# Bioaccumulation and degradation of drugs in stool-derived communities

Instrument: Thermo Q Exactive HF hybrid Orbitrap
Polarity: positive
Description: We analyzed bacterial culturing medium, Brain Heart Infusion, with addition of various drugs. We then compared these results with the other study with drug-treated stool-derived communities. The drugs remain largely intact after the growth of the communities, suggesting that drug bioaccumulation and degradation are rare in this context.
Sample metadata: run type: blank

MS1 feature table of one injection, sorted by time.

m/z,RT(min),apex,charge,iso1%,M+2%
143.1068,2.63,3.7e4,-,-,-
218.1105,2.63,3.5e4,-,-,-
236.1493,2.63,3.4e4,-,-,-
186.9810,2.64,1.3e5,-,-,-
134.0189,2.64,6.5e4,-,-,-
169.0967,2.64,5.0e4,-,-,-
140.1070,2.64,4.0e4,-,-,-
282.9679,2.64,2.0e5,-,-,-
77.0395,2.64,1.8e5,-,-,-
250.1778,2.64,9.0e4,-,-,-
92.0709,2.64,4.8e4,-,-,-
213.9830,2.64,4.7e4,-,-,-
240.1311,2.64,4.1e4,-,-,-
146.0812,2.65,2.0e5,-,-,-
406.9718,2.65,1.2e5,-,-,-
239.1058,2.65,7.8e4,-,-,-
176.0917,2.65,6.9e4,-,-,-
273.0126,2.65,6.8e4,-,-,-
196.2203,2.65,6.7e4,-,-,-
141.0910,2.65,4.7e4,-,-,-
192.1018,2.65,3.6e4,-,-,-
234.0251,2.66,3.0e5,-,-,-
132.0768,2.66,2.2e5,-,-,-
263.0419,2.66,1.9e5,-,-,-
285.9963,2.66,1.7e5,-,-,-
330.1181,2.66,1.3e5,-,-,-
453.0323,2.66,9.8e4,-,-,-
236.0255,2.66,9.3e4,-,-,-
216.9808,2.66,5.8e4,-,-,-
245.9783,2.66,5.7e4,-,-,-
186.1852,2.66,5.2e4,-,-,-
133.0795,2.66,5.0e4,-,-,-
252.1808,2.66,4.7e4,-,-,-
190.1073,2.66,3.8e4,-,-,-
206.0668,2.66,3.7e4,-,-,-
209.1536,2.66,3.2e4,-,-,-
192.9985,2.67,4.9e5,-,-,-
147.1128,2.67,3.2e5,-,-,-
256.0070,2.67,2.7e5,-,-,-
244.9699,2.67,2.0e5,-,-,-
239.0595,2.67,1.8e5,-,-,-
375.0897,2.67,1.7e5,-,-,-
132.0657,2.67,1.7e5,-,-,-
261.0415,2.67,1.7e5,-,-,-
331.1259,2.67,1.5e5,-,-,-
241.0598,2.67,1.2e5,-,-,-
92.0679,2.67,1.2e5,-,-,-
266.9519,2.67,1.1e5,-,-,-
384.3471,2.67,1.1e5,-,-,-
381.0006,2.67,1.1e5,-,-,-
94.0712,2.67,1.0e5,-,-,-
397.0161,2.67,9.3e4,-,-,-
285.0648,2.67,8.9e4,-,-,-
229.0461,2.67,8.3e4,-,-,-
431.0507,2.67,7.8e4,-,-,-
323.9710,2.67,7.6e4,-,-,-
255.9836,2.67,7.1e4,-,-,-
310.2223,2.67,6.5e4,-,-,-
231.9708,2.67,4.8e4,-,-,-
138.0581,2.67,4.4e4,-,-,-
133.0984,2.67,4.2e4,-,-,-
204.1230,2.67,3.9e4,-,-,-
441.9060,2.67,3.7e4,-,-,-
329.0288,2.67,2.3e5,-,-,-
91.0545,2.67,2.0e5,-,-,-
307.9783,2.67,1.7e5,-,-,-
204.9516,2.67,1.3e5,-,-,-
214.1053,2.67,1.2e5,-,-,-
269.1607,2.67,9.2e4,-,-,-
251.0861,2.67,8.7e4,-,-,-
537.5351,2.67,6.9e4,-,-,-
150.0267,2.67,6.6e4,-,-,-
229.1547,2.67,6.0e4,-,-,-
318.9999,2.67,5.9e4,-,-,-
361.0020,2.67,5.0e4,-,-,-
179.1430,2.67,4.9e4,-,-,-
244.1909,2.67,4.9e4,-,-,-
183.1016,2.67,4.7e4,-,-,-
392.2876,2.67,4.4e4,-,-,-
356.2794,2.67,4.2e4,-,-,-
249.2061,2.67,4.1e4,-,-,-
216.1336,2.67,4.1e4,-,-,-
447.3465,2.67,3.9e4,-,-,-
211.0089,2.67,3.9e4,-,-,-
318.9078,2.67,3.4e4,-,-,-
232.1138,2.67,3.2e4,-,-,-
196.1591,2.68,1.2e5,-,-,-
129.0659,2.68,1.2e5,-,-,-
333.9498,2.68,1.0e5,-,-,-
406.3290,2.68,9.3e4,-,-,-
272.9390,2.68,6.6e4,-,-,-
213.2141,2.68,5.6e4,-,-,-
69.0704,2.68,5.2e4,-,-,-
207.1590,2.68,4.9e4,-,-,-
152.1281,2.68,4.7e4,-,-,-
219.1572,2.68,4.6e4,-,-,-
251.0001,2.68,4.5e4,-,-,-
142.9965,2.68,3.2e4,-,-,-
207.1240,2.69,1.8e5,-,-,-
301.1410,2.69,6.2e4,-,-,-
304.2483,2.69,4.3e4,-,-,-
72.0824,2.69,3.7e4,-,-,-
157.0834,2.69,3.2e4,-,-,-
236.1127,2.69,3.2e4,-,-,-
338.3416,2.69,7.8e4,-,-,-
341.9237,2.69,6.4e4,-,-,-
196.1557,2.69,5.6e4,-,-,-
164.0294,2.69,5.2e4,-,-,-
350.9554,2.69,5.1e4,-,-,-
146.0601,2.69,4.4e4,-,-,-
346.0316,2.69,3.9e4,-,-,-
134.0601,2.69,3.6e4,-,-,-
120.0657,2.70,5.5e5,-,-,-
203.1138,2.70,1.9e5,-,-,-
77.0395,2.70,1.5e5,-,-,-
328.9152,2.70,1.2e5,-,-,-
196.1801,2.70,1.2e5,-,-,-
183.9888,2.70,1.2e5,-,-,-
226.9514,2.70,1.0e5,-,-,-
287.9798,2.70,8.5e4,-,-,-
174.9534,2.70,6.0e4,-,-,-
170.0272,2.70,4.6e4,-,-,-
214.1184,2.70,3.5e4,-,-,-
152.0473,2.70,2.8e4,-,-,-
168.9194,2.71,7.4e4,-,-,-
163.1410,2.71,5.8e4,-,-,-
165.1132,2.71,4.9e4,-,-,-
252.1887,2.71,3.9e4,-,-,-
97.9691,2.71,1.2e5,-,-,-
134.1688,2.71,9.6e4,-,-,-
157.1699,2.71,5.9e4,-,-,-
169.1223,2.71,4.5e4,-,-,-
104.1584,2.72,2.4e5,-,-,-
214.0297,2.72,1.3e5,-,-,-
236.9068,2.72,9.6e4,-,-,-
305.8989,2.72,7.7e4,-,-,-
251.8887,2.72,5.5e4,-,-,-
178.0355,2.72,5.0e4,-,-,-
314.8496,2.72,4.5e4,-,-,-
199.1693,2.72,4.1e4,-,-,-
380.1983,2.72,4.0e4,-,-,-
198.1337,2.72,3.9e4,-,-,-
235.1689,2.72,3.6e4,-,-,-
156.0929,2.73,6.4e5,1,4,-
223.9882,2.73,2.3e5,-,-,-
138.9953,2.73,2.0e5,-,-,-
161.1173,2.73,7.0e4,-,-,-
345.8972,2.73,6.9e4,-,-,-
158.1085,2.73,3.8e4,-,-,-
361.8425,2.73,3.0e4,-,-,-
270.2790,2.73,2.4e4,-,-,-
90.9770,2.73,3.2e5,-,-,-
209.9460,2.73,2.6e5,-,-,-
261.9174,2.73,1.9e5,-,-,-
304.8942,2.73,1.8e5,-,-,-
172.9563,2.73,1.8e5,-,-,-
328.8920,2.73,1.1e5,-,-,-
233.2290,2.73,1.1e5,-,-,-
60.0579,2.73,7.8e4,-,-,-
294.8655,2.73,5.3e4,-,-,-
195.9935,2.73,5.3e4,-,-,-
236.9384,2.73,5.0e4,-,-,-
366.2135,2.73,4.3e4,-,-,-
380.8866,2.73,4.1e4,-,-,-
277.9333,2.73,4.1e4,-,-,-
418.7858,2.73,3.9e4,-,-,-
61.0483,2.73,3.7e4,-,-,-
134.1062,2.73,2.9e4,-,-,-
234.9564,2.74,2.8e5,-,-,-
180.9898,2.74,1.5e5,-,-,-
355.8763,2.74,1.1e5,-,-,-
199.9753,2.74,9.5e4,-,-,-
181.9882,2.74,8.8e4,-,-,-
283.8760,2.74,8.5e4,-,-,-
372.8816,2.74,6.0e4,-,-,-
288.8782,2.74,5.8e4,-,-,-
224.0117,2.74,5.8e4,-,-,-
402.8452,2.74,5.2e4,-,-,-
129.0523,2.74,2.9e4,-,-,-
220.8908,2.75,8.8e4,-,-,-
169.9773,2.75,5.5e4,-,-,-
140.9618,2.75,4.4e4,-,-,-
242.2843,2.75,3.8e4,-,-,-
299.9128,2.75,3.5e4,-,-,-
305.8580,2.75,3.2e4,-,-,-
332.8600,2.75,2.9e4,-,-,-
306.8945,2.75,2.8e4,-,-,-
214.0321,2.76,1.5e5,-,-,-
242.8730,2.76,9.4e4,-,-,-
201.9910,2.76,7.5e4,-,-,-
314.9408,2.76,5.4e4,-,-,-
123.0806,2.76,5.0e4,-,-,-
344.0346,2.76,4.3e4,-,-,-
156.1494,2.76,3.6e4,-,-,-
128.9508,2.76,3.6e4,-,-,-
330.9159,2.76,3.1e4,-,-,-
61.0112,2.76,2.9e4,-,-,-
160.0969,2.76,2.7e4,-,-,-
214.0698,2.76,1.0e5,-,-,-
132.0961,2.76,6.5e4,-,-,-
